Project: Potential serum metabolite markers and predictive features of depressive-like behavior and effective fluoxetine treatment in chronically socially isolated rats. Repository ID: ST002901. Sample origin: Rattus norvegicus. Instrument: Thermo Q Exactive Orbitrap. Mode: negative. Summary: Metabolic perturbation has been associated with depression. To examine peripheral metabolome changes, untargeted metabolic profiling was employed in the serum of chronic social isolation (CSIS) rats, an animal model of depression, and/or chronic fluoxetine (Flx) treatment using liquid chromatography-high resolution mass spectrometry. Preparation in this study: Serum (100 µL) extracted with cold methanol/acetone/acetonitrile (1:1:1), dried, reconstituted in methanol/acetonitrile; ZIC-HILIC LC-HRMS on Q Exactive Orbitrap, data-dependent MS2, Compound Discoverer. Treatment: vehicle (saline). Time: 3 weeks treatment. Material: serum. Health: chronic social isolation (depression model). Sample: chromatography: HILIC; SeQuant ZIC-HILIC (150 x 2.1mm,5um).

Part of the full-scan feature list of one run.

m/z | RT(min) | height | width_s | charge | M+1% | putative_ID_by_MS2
497.0758 | 9.39 | 1.0e6 | 16 | 1 | 24 |
255.8222 | 9.39 | 7.3e5 | 10 | - | - |
219.0457 | 9.39 | 6.6e5 | 10 | - | - |
278.0546 | 9.45 | 7.5e6 | 10 | - | - |
269.1254 | 9.45 | 9.2e5 | 10 | - | - | C11H17N4O4-
101.0253 | 9.45 | 6.9e5 | 16 | - | - |
215.0250 | 9.50 | 2.3e6 | 19 | - | - |
215.0335 | 9.56 | 4.3e8 | 19 | 1 | 7 |
225.0619 | 9.56 | 5.3e7 | 13 | 1 | 8 |
179.0570 | 9.56 | 4.3e7 | 13 | 1 | 7 |
113.0258 | 9.56 | 5.2e6 | 13 | 1 | 5 |
71.0139 | 9.56 | 5.1e6 | 10 | 1 | 5 |
161.0465 | 9.56 | 4.7e6 | 16 | 1 | 6 |
119.0362 | 9.56 | 4.4e6 | 13 | 1 | 4 |
395.0959 | 9.56 | 3.5e6 | 16 | 1 | 15 |
101.0254 | 9.56 | 3.0e6 | 13 | - | - |
143.0360 | 9.56 | 2.7e6 | 13 | 1 | 8 |
269.0877 | 9.56 | 1.2e6 | 13 | - | - |
131.0361 | 9.56 | 1.1e6 | 13 | - | - |
217.0193 | 9.56 | 1.1e6 | 19 | - | - |
217.0215 | 9.56 | 1.0e6 | 16 | - | - |
165.0348 | 9.61 | 2.2e6 | 13 | - | - |
134.8959 | 9.61 | 8.8e5 | 26 | - | - |
289.0693 | 9.61 | 8.7e5 | 13 | - | - |
215.0475 | 9.61 | 7.1e5 | 23 | - | - |
92.0351 | 9.61 | 6.8e5 | 29 | - | - |
245.0434 | 9.66 | 3.5e6 | 13 | - | - |
259.1296 | 9.66 | 2.3e6 | 13 | 1 | 12 | C11H19N2O5-
158.8477 | 9.66 | 1.7e6 | 23 | - | - |
116.0730 | 9.66 | 1.6e6 | 13 | - | - |
247.0402 | 9.66 | 1.1e6 | 16 | - | - |
92.9287 | 9.66 | 1.0e6 | 26 | - | - |
80.9752 | 9.66 | 8.3e5 | 16 | - | - |
133.0154 | 9.66 | 8.0e5 | 23 | - | - |
130.0885 | 9.66 | 7.3e5 | 26 | - | - |
94.9258 | 9.66 | 6.9e5 | 26 | - | - |
160.8431 | 9.72 | 2.9e7 | 19 | 1 | 2 |
164.8370 | 9.72 | 9.2e6 | 23 | 1 | 3 |
525.0340 | 9.72 | 2.0e6 | 16 | 1 | 24 |
262.0134 | 9.72 | 1.9e6 | 16 | 2 | 20 |
152.0494 | 9.72 | 1.9e6 | 13 | - | - |
154.0465 | 9.72 | 6.2e5 | 13 | - | - |
195.8116 | 9.77 | 1.6e7 | 26 | 1 | 2 |
195.9768 | 9.77 | 3.4e6 | 13 | - | - |
140.9771 | 9.77 | 3.3e6 | 13 | - | - |
142.9740 | 9.77 | 3.1e6 | 13 | - | - |
70.9461 | 9.77 | 2.8e6 | 13 | - | - |
193.9797 | 9.77 | 2.5e6 | 13 | - | - |
72.9432 | 9.77 | 2.0e6 | 13 | - | - |
201.8028 | 9.77 | 2.0e6 | 23 | - | - |
87.9732 | 9.77 | 1.9e6 | 13 | - | - |
90.0286 | 9.77 | 1.5e6 | 23 | - | - |
197.9738 | 9.77 | 1.4e6 | 13 | - | - |
89.9703 | 9.77 | 1.1e6 | 13 | - | - |
144.9710 | 9.77 | 1.0e6 | 13 | - | - |
193.8162 | 9.77 | 9.1e5 | 26 | - | - |
197.8086 | 9.88 | 2.1e7 | 32 | 1 | 2 |
257.8194 | 9.88 | 1.0e6 | 16 | - | - |
245.1142 | 9.88 | 8.6e5 | 16 | - | - | C10H17N2O5-
89.0250 | 9.93 | 5.4e7 | 19 | - | - |
139.9858 | 9.93 | 3.7e6 | 13 | 1 | 2 |
175.0256 | 9.93 | 9.3e5 | 32 | 1 | 8 |
188.0936 | 9.99 | 6.1e5 | 10 | - | - |
180.0674 | 10.04 | 3.8e7 | 10 | 1 | 10 |
360.1301 | 10.04 | 2.6e7 | 10 | 1 | 16 |
162.0783 | 10.04 | 7.0e6 | 10 | 1 | 6 |
190.0946 | 10.04 | 4.0e6 | 10 | - | - |
370.1570 | 10.04 | 2.8e6 | 10 | - | - |
119.0515 | 10.04 | 9.7e5 | 16 | - | - |
103.0411 | 10.04 | 7.1e5 | 312 | 1 | 10 |
152.0495 | 10.04 | 5.9e5 | 13 | - | - |
87.0093 | 10.09 | 4.6e6 | 23 | 1 | 3 |
225.0530 | 10.09 | 1.4e6 | 16 | - | - |
179.0506 | 10.09 | 1.3e6 | 16 | - | - |
405.1248 | 10.09 | 1.3e6 | 13 | - | - |
342.1402 | 10.09 | 9.0e5 | 13 | - | - |
225.0473 | 10.09 | 6.8e5 | 16 | - | - |
89.0222 | 10.09 | 6.5e5 | 19 | - | - |
225.0621 | 10.15 | 2.5e8 | 16 | 1 | 8 |
179.0570 | 10.15 | 1.8e8 | 16 | 1 | 7 |
89.0250 | 10.15 | 8.2e7 | 23 | 1 | 3 |
113.0259 | 10.15 | 2.1e7 | 16 | 1 | 5 |
161.0466 | 10.15 | 2.1e7 | 16 | 1 | 6 |
119.0363 | 10.15 | 1.9e7 | 16 | 1 | 4 |
101.0255 | 10.15 | 1.4e7 | 16 | 1 | 4 |
143.0361 | 10.15 | 1.2e7 | 16 | 1 | 6 |
269.0877 | 10.15 | 5.8e6 | 16 | 1 | 10 |
131.0362 | 10.15 | 4.5e6 | 16 | 1 | 6 |
149.0465 | 10.15 | 4.0e6 | 19 | 1 | 5 |
359.1194 | 10.15 | 2.5e6 | 10 | - | - |
85.0300 | 10.15 | 2.4e6 | 16 | 1 | 7 |
182.0467 | 10.15 | 1.4e6 | 13 | - | - |
75.0089 | 10.15 | 1.1e6 | 32 | - | - |
165.0413 | 10.15 | 1.0e6 | 19 | 1 | 7 |
95.0147 | 10.15 | 9.6e5 | 13 | - | - |
92.0352 | 10.15 | 9.4e5 | 29 | - | - |
125.0256 | 10.15 | 9.1e5 | 16 | - | - |
72.0173 | 10.15 | 6.2e5 | 16 | - | - |
207.0515 | 10.20 | 1.8e6 | 36 | 1 | 8 |
294.1194 | 10.20 | 1.6e6 | 13 | - | - |
